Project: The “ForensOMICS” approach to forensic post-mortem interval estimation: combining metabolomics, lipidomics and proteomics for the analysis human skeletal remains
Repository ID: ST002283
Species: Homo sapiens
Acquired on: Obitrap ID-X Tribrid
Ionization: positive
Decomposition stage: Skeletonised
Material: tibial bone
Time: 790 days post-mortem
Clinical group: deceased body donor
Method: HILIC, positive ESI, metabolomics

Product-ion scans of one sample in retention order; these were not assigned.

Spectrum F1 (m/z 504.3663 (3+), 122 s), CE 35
129.3306, 66
133.0853, 275
143.7218, 59
144.1925, 57
173.4619, 999
177.1117, 150
201.0921, 91
222.9369, 75
299.9190, 80
305.4568, 77
383.5666, 88
899.5463, 96
997.9196, 88
1284.3833, 102
1459.3171, 87

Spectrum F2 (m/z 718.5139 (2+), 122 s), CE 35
131.0699, 92
133.0853, 859
134.0889, 75
173.4558, 445
173.4653, 550
177.1114, 438
208.9067, 90
210.1545, 93
221.1373, 170
246.8742, 85
259.9518, 116
278.0594, 96
299.5098, 95
353.2147, 140
385.3645, 120
646.8742, 112
718.5203, 339
1389.9771, 999
1390.9814, 801

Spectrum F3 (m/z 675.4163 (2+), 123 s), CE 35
121.0640, 157
124.4973, 133
133.0852, 999
173.4649, 326
177.1115, 579
177.6673, 159
208.1471, 149
211.8971, 154
221.1381, 179
225.1268, 410
226.2778, 167
269.1512, 197
303.2056, 178
308.9110, 170
364.1042, 172
373.2169, 191
503.4194, 186
1072.8230, 210
1092.4780, 188
1228.7372, 437
1229.7415, 183
1243.7783, 193

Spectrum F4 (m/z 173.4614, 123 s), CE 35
51.1597, 84
55.5997, 84
58.5162, 86
59.7650, 82
64.6496, 96
68.9538, 89
71.7800, 102
106.2200, 93
108.0517, 94
108.1709, 130
118.3938, 89
131.5830, 88
134.2995, 101
159.7484, 87
173.4597, 999

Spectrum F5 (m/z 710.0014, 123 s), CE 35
87.0441, 268
89.0599, 999
133.0864, 598
152.0055, 191
156.9759, 222
177.1125, 304
191.9267, 192
383.1412, 261
384.4424, 216
404.8306, 211
496.2716, 409
552.3333, 337
561.3991, 230
608.3962, 400
664.4618, 655

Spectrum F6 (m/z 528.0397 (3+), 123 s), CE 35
133.0853, 999
155.0984, 75
173.4612, 553
177.1113, 470
186.0430, 65
199.1243, 135
221.1373, 267
239.1487, 72
265.1627, 85
341.3400, 121
384.2348, 147
518.8893, 88
547.3299, 122
591.3550, 88
597.5557, 71
635.3819, 84
725.5294, 67
840.6360, 73
860.6653, 69
881.8293, 70
905.6943, 75
1134.1616, 68

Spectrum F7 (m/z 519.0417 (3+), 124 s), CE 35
133.0853, 999
173.4587, 224
177.1114, 695
199.1244, 210
221.1376, 375
221.6397, 89
243.1505, 145
265.1635, 157
283.1747, 82
309.1898, 90
341.3403, 160
353.2161, 99
385.3675, 112
397.2416, 88
503.3068, 81
547.3320, 122
591.3564, 151
635.3840, 109
679.4094, 82
723.4341, 74
769.5417, 104
860.6617, 90

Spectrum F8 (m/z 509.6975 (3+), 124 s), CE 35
133.0852, 999
134.0884, 65
173.4574, 477
173.4668, 199
177.1113, 665
197.1214, 74
199.1245, 203
199.6261, 68
221.1375, 276
222.1408, 74
243.1496, 80
251.6641, 104
255.0182, 69
283.1927, 64
309.1324, 69
309.1897, 106
313.3091, 86
441.3415, 70
591.3566, 110
858.5135, 78
1053.8752, 89
1217.8971, 90

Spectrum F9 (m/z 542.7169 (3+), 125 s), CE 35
173.4547, 373
173.4640, 999
177.1112, 787
182.1535, 105
191.0550, 100
199.1244, 146
220.2319, 103
221.1377, 496
243.1500, 140
243.1754, 135
309.1898, 127
404.6545, 142
563.8114, 139
609.2487, 121
723.4391, 152
738.2938, 135
1009.7856, 133
1067.3066, 137
1113.3621, 152
1213.9453, 127
1330.8318, 146
1527.7863, 135

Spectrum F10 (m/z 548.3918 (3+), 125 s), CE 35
173.4584, 377
173.4678, 92
177.1115, 999
178.1148, 243
199.1246, 264
199.6263, 175
221.1376, 424
221.6393, 204
222.1404, 118
243.1506, 101
265.1633, 103
266.1674, 97
283.1741, 127
309.1896, 132
341.3409, 147
353.2162, 97
385.3670, 101
386.3702, 96
550.6257, 195
591.3575, 134
636.3870, 97
905.6882, 96

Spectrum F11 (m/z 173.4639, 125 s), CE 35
51.6998, 88
54.9977, 85
55.3568, 83
56.4192, 86
69.4706, 93
83.0508, 85
108.8322, 94
110.4661, 100
150.6185, 100
168.3314, 89
173.4639, 999

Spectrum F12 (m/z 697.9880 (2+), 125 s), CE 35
123.2543, 64
133.0852, 304
169.1076, 75
173.4631, 999
177.1112, 174
195.6235, 80
202.7944, 77
261.9763, 89
322.1435, 92
354.2163, 124
370.1881, 85
390.1852, 110

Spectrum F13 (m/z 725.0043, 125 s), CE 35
87.0440, 190
89.0598, 999
90.8912, 153
117.0912, 199
133.0866, 516
150.9648, 163
173.9235, 160
177.1128, 305
219.2698, 178
221.1400, 209
246.9802, 162
291.3468, 166
303.2566, 185
357.9980, 171
627.9310, 186

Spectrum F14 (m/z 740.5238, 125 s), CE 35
89.0592, 644
127.1621, 534
128.8784, 530
133.0853, 999
174.8009, 586
209.0602, 700
218.0658, 686
239.0405, 583
331.3426, 711
376.3863, 666
476.6980, 800
499.9955, 713
586.8555, 738
652.9918, 760

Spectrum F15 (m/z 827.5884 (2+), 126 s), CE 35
161.1155, 103
164.9718, 89
173.4494, 111
173.4645, 825
177.1113, 413
199.1242, 112
221.1376, 203
238.8063, 95
239.3823, 105
300.0390, 95
309.1903, 105
353.2159, 123
397.7266, 95
819.5726, 153
820.0726, 203
1195.4539, 109
1295.4402, 124
1399.7430, 141
1610.1006, 999
1611.1058, 898
1612.1156, 116
1624.8043, 146

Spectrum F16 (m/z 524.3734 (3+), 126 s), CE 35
133.0853, 999
134.0887, 205
155.0985, 87
173.4550, 109
173.4646, 273
175.0960, 68
177.1114, 537
177.6129, 63
178.1149, 130
199.1244, 139
221.1375, 307
221.6392, 107
222.1409, 83
243.1505, 65
243.6521, 72
265.1634, 83
283.1741, 58
309.1902, 63
313.3089, 74
314.3121, 62
353.2169, 71
357.3375, 64

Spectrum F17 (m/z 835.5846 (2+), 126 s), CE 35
147.3578, 126
173.4636, 113
177.1114, 413
221.1376, 190
829.0756, 169
837.5874, 999
838.0724, 619
838.5642, 349
1053.5994, 117
1097.6252, 160
1141.6486, 140
1185.6710, 127
1229.7072, 157
1261.8508, 126
1305.8907, 143
1317.7588, 110
1349.9200, 120
1437.9755, 112
1481.9719, 115
1630.0388, 405
1631.0394, 116
1662.6373, 100

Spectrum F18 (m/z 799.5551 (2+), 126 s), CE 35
133.0853, 999
134.0887, 206
173.4583, 882
173.4675, 157
177.1115, 437
178.1145, 97
221.1379, 262
432.6028, 105
682.1955, 87
686.7894, 108
792.5440, 238
793.0486, 133
801.0587, 773
801.5597, 670
863.5808, 87
901.6350, 90
968.7756, 84
1094.6653, 110
1273.8864, 100
1315.8187, 104
1319.9266, 124
1543.0123, 102

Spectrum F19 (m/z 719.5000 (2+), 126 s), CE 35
128.2105, 60
133.0853, 457
136.0029, 59
154.1340, 72
167.8321, 69
173.4539, 129
173.4627, 999
174.2905, 61
177.1114, 214
203.4302, 72
221.1377, 123
224.9039, 65
270.6898, 67
286.2874, 72
319.7404, 95
389.9677, 79
405.0186, 82
417.3073, 85
502.8832, 81
504.2900, 74
505.8974, 72
673.1458, 83

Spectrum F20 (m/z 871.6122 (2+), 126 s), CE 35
157.3841, 91
173.4595, 999
177.1113, 140
183.9297, 95
212.3414, 91
213.6080, 98
215.0852, 95
240.5714, 98
240.5854, 94
272.7086, 146
305.5089, 106
335.6273, 110
454.3433, 134
454.3805, 101
659.3265, 118
873.1140, 229
988.9984, 122
1550.0975, 116
1571.4924, 133
1615.6982, 144
1698.1469, 245
1699.1581, 298

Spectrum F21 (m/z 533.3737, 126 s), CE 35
80.0176, 273
89.0593, 999
133.0854, 643
177.1118, 526
225.9807, 278
287.2699, 280
316.9444, 282
340.2535, 297
370.8280, 276
474.9300, 294

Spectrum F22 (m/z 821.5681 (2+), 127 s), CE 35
173.4618, 428
175.0955, 113
177.1114, 464
178.1148, 116
221.1375, 190
221.6397, 75
222.1408, 72
313.3095, 100
314.3134, 106
357.3354, 115
358.3397, 91
814.5598, 188
815.0594, 80
823.0718, 999
823.5731, 589
1094.6775, 77
1095.6835, 69
1142.8207, 71
1233.8079, 71
1275.9006, 97
1363.9535, 106
1407.9686, 80

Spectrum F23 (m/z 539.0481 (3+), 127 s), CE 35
134.0887, 350
146.0932, 99
155.0985, 156
173.4580, 253
177.1115, 999
178.1150, 226
199.1247, 261
199.6265, 198
221.1377, 531
221.6395, 188
229.6509, 107
243.1505, 138
243.6525, 129
265.1638, 199
283.1744, 139
309.1899, 117
313.3099, 152
314.3133, 102
327.2009, 101
353.2170, 152
357.3361, 104
548.3365, 101

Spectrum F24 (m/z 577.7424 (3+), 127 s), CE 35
147.0798, 127
154.8826, 100
162.5885, 98
173.4621, 999
177.1115, 586
199.1248, 198
221.1374, 150
221.6383, 122
222.1402, 116
225.1272, 139
268.1992, 119
269.1525, 112
316.7388, 101
333.4991, 116
353.2158, 138
461.1719, 111
501.2618, 106
502.9171, 107
518.8146, 130
864.6985, 121
1036.6168, 215
1258.8833, 130

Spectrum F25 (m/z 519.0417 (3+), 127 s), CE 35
133.0853, 999
155.0986, 116
173.4548, 227
173.4639, 876
177.1113, 520
192.6177, 92
199.1239, 105
217.7869, 112
221.1374, 248
225.6589, 98
251.6640, 107
265.1634, 163
266.6288, 103
283.1745, 125
353.2148, 118
380.3776, 110
544.7375, 127
556.1102, 108
608.3771, 114
755.0952, 110
869.5453, 133
1025.6515, 109

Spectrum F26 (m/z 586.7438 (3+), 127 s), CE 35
147.3422, 342
147.3505, 380
147.3593, 524
147.3690, 470
147.3768, 313
173.4640, 395
173.7934, 243
177.1113, 999
221.1372, 505
246.6680, 235
257.5627, 222
265.1636, 299
315.5088, 238
331.8186, 227
347.8304, 225
477.6537, 282
814.7245, 240
990.5565, 241
1006.1807, 270
1438.3651, 290
1597.4141, 308
1645.5708, 247

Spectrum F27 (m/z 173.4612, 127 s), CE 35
92.0849, 900
92.1153, 841
99.8534, 839
114.9989, 999
118.9408, 952
137.0270, 836
160.0817, 901

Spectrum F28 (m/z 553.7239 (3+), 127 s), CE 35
173.4638, 427
175.0959, 110
177.1114, 999
178.1147, 263
199.1246, 265
199.6263, 100
221.1376, 468
221.6390, 188
222.1406, 197
243.1496, 118
243.6522, 101
265.1634, 138
283.1741, 107
309.1899, 158
310.1926, 112
313.3093, 153
314.3126, 104
353.2157, 100
357.3355, 108
397.2433, 103
636.3916, 97
823.0736, 102

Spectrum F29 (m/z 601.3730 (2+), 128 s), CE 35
117.0904, 107
121.0642, 322
122.0675, 94
133.0853, 999
134.0889, 102
173.4568, 369
173.4663, 273
175.0955, 99
177.1114, 407
199.1247, 153
199.6257, 98
221.1378, 172
225.1268, 90
243.1508, 93
265.1638, 87
269.1530, 173
270.1556, 112
297.6833, 97
509.6498, 80
785.4848, 79
1081.6576, 155
1082.6562, 82

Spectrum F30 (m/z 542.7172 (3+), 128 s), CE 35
146.2422, 75
153.4863, 77
155.5609, 75
173.4623, 999
174.1699, 92
177.1113, 401
196.4110, 90
219.8237, 91
221.1378, 117
229.6512, 116
230.7287, 106
239.8663, 98
255.9744, 97
272.5789, 93
283.0219, 95
419.9898, 107
494.2935, 99
781.7913, 102
833.0521, 156
935.9943, 114
1507.2510, 120
1569.7772, 119

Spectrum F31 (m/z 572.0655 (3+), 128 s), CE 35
173.4546, 143
173.4637, 999
177.1114, 991
177.6127, 113
179.1262, 108
199.1247, 328
221.1376, 629
243.1503, 132
265.1635, 281
283.1749, 155
290.1377, 499
298.9732, 107
309.1906, 128
341.3410, 184
353.2157, 165
390.8970, 113
397.2419, 142
563.4144, 214
737.2069, 137
835.5762, 153
949.7272, 150
979.7631, 116

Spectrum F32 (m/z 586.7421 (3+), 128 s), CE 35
147.3476, 140
147.3572, 388
147.3660, 186
147.3760, 192
147.3847, 150
173.4625, 290
177.1112, 999
199.1243, 178
221.1373, 589
241.4857, 142
247.1037, 150
265.1631, 264
336.0375, 174
385.3669, 311
591.3007, 155
635.3823, 172
844.4412, 205
857.5953, 324
1249.9215, 169
1300.9121, 208

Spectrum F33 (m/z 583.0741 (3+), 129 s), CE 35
155.0984, 110
173.4629, 199
175.0960, 122
177.1115, 999
178.1148, 159
199.1246, 296
199.6262, 155
200.1273, 112
221.1377, 463
221.6394, 200
222.1408, 140
229.6509, 113
243.1505, 107
243.6525, 150
252.1661, 104
265.1637, 210
283.1743, 155
309.1902, 127
313.3094, 141
314.3130, 141
353.2169, 125
357.3361, 106

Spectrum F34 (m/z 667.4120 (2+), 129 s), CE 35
121.0641, 361
131.0697, 97
133.0852, 999
147.0797, 88
165.0903, 133
173.4636, 303
177.1114, 473
199.1242, 160
221.1374, 233
225.1267, 167
229.6508, 67
243.1502, 71
265.1631, 73
269.1525, 198
283.1743, 73
309.1898, 82
353.2162, 100
872.5373, 77
916.5643, 125
1052.6335, 66
1096.6567, 90
1212.7274, 97

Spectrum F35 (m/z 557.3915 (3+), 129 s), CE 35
146.0930, 131
173.4599, 999
175.0955, 111
177.1113, 708
199.1246, 161
207.6379, 112
221.1374, 469
221.6395, 141
251.8143, 112
269.1524, 127
309.1895, 121
313.3086, 120
496.8015, 114
591.3577, 113
635.3832, 161
652.4076, 151
671.0826, 111
696.4289, 109
832.6314, 135
920.6826, 134
992.5916, 269
993.6008, 225

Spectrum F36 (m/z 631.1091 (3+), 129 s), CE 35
173.4564, 693
173.4661, 608
175.0958, 236
177.1114, 999
221.1374, 387
283.1736, 194
309.1889, 222
341.3414, 213
353.2166, 180
534.1380, 152
669.9188, 157
828.5089, 168
923.6342, 745
924.1317, 696
924.6307, 354
1174.2389, 157
1180.7217, 189
1342.8386, 163
1366.3788, 172
1474.5145, 186
1502.4736, 177
1509.5044, 154

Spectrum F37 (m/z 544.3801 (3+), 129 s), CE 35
137.9205, 218
147.3447, 275
147.3543, 320
147.3630, 364
147.3725, 327
168.4260, 223
169.8749, 206
173.4603, 545
177.1117, 999
199.1243, 428
221.1374, 727
243.1516, 346
265.1629, 330
285.2775, 308
308.2007, 268
489.5327, 244
506.2752, 268
722.6608, 248
1135.3940, 260
1180.3441, 313
1329.1281, 267
1595.4255, 312

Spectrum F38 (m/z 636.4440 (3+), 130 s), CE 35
161.1028, 87
162.2646, 89
163.7094, 71
173.4623, 999
177.1114, 490
213.4672, 82
221.1376, 245
229.2177, 83
243.4473, 92
245.6126, 92
262.8346, 79
310.4956, 84
337.5869, 90
587.4749, 100

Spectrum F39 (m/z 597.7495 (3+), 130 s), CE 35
155.0987, 151
161.1164, 112
173.4554, 436
173.4648, 818
177.1113, 999
221.1374, 283
243.1504, 117
265.1631, 157
281.8558, 121
305.9251, 123
309.1895, 138
341.7758, 178
366.5101, 152
433.0688, 122
618.8401, 132
678.9250, 143
679.4102, 145
704.7479, 139
1250.2362, 136
1296.5242, 151
1329.9535, 129
1474.4613, 138

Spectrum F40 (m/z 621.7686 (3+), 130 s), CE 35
173.4553, 497
173.4649, 999
177.1112, 550
199.1241, 168
220.8763, 105
221.1374, 272
221.6393, 168
225.9533, 111
245.6562, 94
265.1631, 163
341.3402, 139
353.2159, 186
385.3671, 110
565.8890, 121
632.6816, 133
873.5429, 100
992.7379, 131
1039.7633, 112
1077.6827, 112
1413.7040, 120
1586.3682, 117
1807.1378, 136

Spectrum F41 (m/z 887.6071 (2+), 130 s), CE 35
144.1015, 62
145.8369, 65
160.1984, 62
173.4541, 190
173.4635, 999
177.1112, 305
216.4186, 64
221.1376, 92
278.4341, 82
313.3094, 107
349.7546, 66
556.3229, 78
591.9531, 72
638.6766, 72
679.9831, 69
879.0940, 96
887.6041, 340
1336.5403, 83
1407.3293, 84

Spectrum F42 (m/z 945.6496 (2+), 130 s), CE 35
158.6044, 50
165.9440, 55
170.0582, 57
173.4594, 999
177.1115, 195
178.5458, 69
180.2770, 62
219.1798, 61
219.7350, 69
237.3670, 55
237.5248, 79
257.2077, 65
297.5544, 67
341.3414, 62
355.0882, 64
388.6568, 80
415.4748, 82
937.6348, 103
945.6476, 147
1553.6080, 77

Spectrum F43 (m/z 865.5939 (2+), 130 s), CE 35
147.3368, 605
147.3459, 815
147.3542, 835
147.3642, 946
147.3734, 582
147.3816, 441
152.7578, 434
173.4639, 818
177.1112, 999
185.9658, 429
199.9680, 525
215.2794, 496
234.3152, 507
646.1387, 532

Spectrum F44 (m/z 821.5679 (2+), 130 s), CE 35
162.8937, 118
163.4243, 128
165.7824, 111
173.4535, 281
173.4646, 999
177.1113, 406
205.4568, 145
214.4751, 117
217.3498, 110
278.3589, 121
278.4516, 128
297.5270, 125
300.4973, 129
357.3397, 154
366.3257, 128
395.2849, 136
546.1976, 155
798.1799, 157
1012.3632, 140

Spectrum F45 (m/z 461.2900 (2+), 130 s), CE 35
95.0485, 38
102.0670, 50
117.6835, 35
120.7859, 34
121.0641, 999
122.0675, 45
131.0695, 44
133.0853, 423
147.0798, 86
165.0903, 341
173.4621, 460
177.1112, 173
192.5548, 41
199.1241, 37
209.1165, 172
218.9712, 39
221.1378, 107
255.9856, 37
260.3590, 42
543.5703, 53
635.3812, 72
670.5934, 47

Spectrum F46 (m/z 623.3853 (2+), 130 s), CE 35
121.0642, 191
121.3281, 120
133.0853, 999
134.0884, 118
147.3439, 124
147.3541, 154
147.3630, 152
147.3744, 135
147.3854, 102
173.4582, 201
177.1112, 356
178.3446, 125
191.4139, 115
199.1247, 211
206.7497, 127
221.1371, 309
243.8508, 140
245.2067, 123
245.4815, 148
353.5431, 133
403.4769, 121
791.5303, 168

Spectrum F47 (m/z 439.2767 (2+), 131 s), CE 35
93.0695, 148
95.0485, 104
121.0641, 999
133.0853, 529
147.3499, 104
147.3597, 167
147.3702, 173
147.3806, 87
165.0902, 336
173.4615, 180
177.1116, 199
191.4214, 105
191.5712, 91
209.1158, 120
221.1368, 88
247.5589, 104
253.3802, 91
410.3782, 103
571.3483, 111
583.3757, 104
603.6169, 105
762.4344, 103

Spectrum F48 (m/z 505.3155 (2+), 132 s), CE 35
102.0670, 106
121.0641, 999
131.0695, 69
133.0852, 973
147.0799, 78
165.0902, 426
173.4573, 419
173.4668, 165
177.1113, 465
199.1245, 198
209.1166, 179
221.1375, 316
283.1733, 72
362.2215, 112
496.8022, 65
591.3579, 106
635.3804, 106
679.4066, 92
723.4333, 84
728.4399, 124
772.4657, 117
816.5015, 71

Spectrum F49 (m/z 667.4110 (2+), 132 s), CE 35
121.0642, 86
124.0800, 81
131.0695, 83
133.0852, 999
134.0886, 87
155.0983, 68
173.4612, 438
177.1114, 485
178.1146, 77
199.1244, 112
221.1375, 272
229.6510, 84
251.6639, 76
265.1638, 110
313.3089, 63
341.3414, 66
342.3444, 57
353.2158, 61
357.3355, 67
899.3624, 55
916.5662, 61
1096.7885, 60

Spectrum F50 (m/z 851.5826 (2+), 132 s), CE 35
173.4613, 999
200.2208, 162
213.3181, 177
391.9612, 209
485.7747, 185
860.3455, 209
936.4705, 229
1210.7267, 189
1318.1492, 228

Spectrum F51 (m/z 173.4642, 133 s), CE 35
50.3095, 160
63.0733, 126
68.6448, 147
75.6859, 132
76.8166, 149
129.8400, 170
173.4654, 999

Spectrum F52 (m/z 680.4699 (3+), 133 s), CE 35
162.5674, 112
167.4795, 84
173.4606, 999
175.0414, 87
177.1112, 358
185.0650, 90
194.5346, 98
221.1379, 203
225.7205, 96
229.6504, 112
277.4810, 109
305.8648, 117
307.0294, 128
341.3397, 185
482.7562, 122
784.4866, 130
856.5144, 122
1117.8163, 116
1828.5840, 131

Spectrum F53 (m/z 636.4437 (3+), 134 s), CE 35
173.4605, 999
174.0659, 88
177.1115, 119
204.9255, 85
281.4001, 104
307.4232, 102
373.2517, 127
414.7116, 109
430.6269, 99
511.2224, 96
725.3896, 113
764.5385, 108
928.3392, 128
1596.8199, 147

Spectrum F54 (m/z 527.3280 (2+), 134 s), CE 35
102.0668, 105
117.0902, 117
121.0642, 999
133.0852, 926
161.1160, 86
165.0903, 391
173.4555, 378
173.4650, 592
177.1113, 541
186.0594, 104
199.1242, 221
209.1166, 117
221.1375, 125
268.7781, 102
328.2028, 146
353.2174, 102
384.2349, 257
397.2420, 107
547.3320, 119
562.2213, 102
635.3847, 152
679.4103, 112

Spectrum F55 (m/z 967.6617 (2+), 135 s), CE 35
153.9241, 117
155.0983, 125
173.4625, 283
177.1113, 527
214.0587, 158
221.1369, 258
245.2073, 201
248.4330, 143
444.8524, 161
784.0814, 173
959.6516, 289
967.6631, 999
1454.0992, 210

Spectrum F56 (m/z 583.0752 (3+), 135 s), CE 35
147.3509, 361
147.3604, 395
147.3688, 268
147.3782, 385
161.5932, 248
173.4605, 623
177.1115, 999
192.7249, 261
199.1247, 517
221.1372, 446
229.6501, 221
270.1962, 233
313.3101, 322
323.5620, 315
538.5381, 353
577.3942, 388
605.0271, 263
637.1703, 242
773.5018, 252
776.9320, 271
807.4819, 287
816.3271, 275

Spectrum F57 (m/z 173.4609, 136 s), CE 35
52.0058, 997
57.0666, 959
59.0463, 879
59.9395, 919
155.8183, 937
156.0263, 999

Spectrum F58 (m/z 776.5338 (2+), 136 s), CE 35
130.7523, 144
131.0700, 150
133.0853, 576
147.2643, 124
147.4846, 131
172.0412, 118
173.4616, 326
210.2127, 145
220.9693, 161
221.1379, 217
309.1901, 150
341.3405, 174
355.0689, 190
384.9938, 157
390.8951, 166
483.1067, 153
488.9433, 157
776.5343, 999
792.9126, 155
798.4556, 161

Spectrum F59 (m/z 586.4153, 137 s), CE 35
81.0306, 485
89.0593, 999
248.7678, 500
346.3102, 470
519.5630, 588

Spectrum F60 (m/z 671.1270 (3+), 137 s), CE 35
173.4622, 999
177.1114, 418
178.1148, 149
199.1243, 142
221.1376, 214
229.6511, 94
238.3457, 78
239.9960, 77
242.8619, 84
243.1512, 96
265.8817, 84
283.1742, 82
342.7788, 122
436.0247, 82
488.3530, 94
551.3191, 90
655.3864, 94
776.4821, 99
790.5090, 80
867.0950, 95
1183.4329, 93
1912.7020, 110

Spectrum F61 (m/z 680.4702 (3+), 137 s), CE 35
173.4590, 999
177.1114, 150
197.5408, 77
206.6814, 73
209.7933, 73
221.1373, 117
223.2127, 76
241.8923, 100
258.1092, 83
317.1157, 97
320.3867, 97
362.5469, 98
397.8488, 107
565.9626, 98
857.5782, 120
993.9258, 102
1127.6674, 101
1199.3474, 97
1299.7990, 115
1562.7916, 107
1916.4688, 124

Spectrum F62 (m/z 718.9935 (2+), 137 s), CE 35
124.2225, 346
133.0850, 999
147.3379, 564
147.3487, 375
147.3578, 894
147.3678, 763
147.3784, 525
171.5712, 428
173.4613, 942
177.1110, 454
190.6682, 380
218.6304, 408
418.5353, 484
553.6596, 564
661.5851, 509
823.2608, 506
1127.4128, 504
1432.2216, 509

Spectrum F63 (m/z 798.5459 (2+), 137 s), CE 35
133.0853, 194
153.3528, 66
157.6673, 62
173.4610, 999
177.1115, 109
207.4767, 66
228.5248, 70
311.0856, 91
312.5897, 74
446.8895, 81
654.5712, 80
798.5467, 658
1256.9036, 100
1337.8059, 91
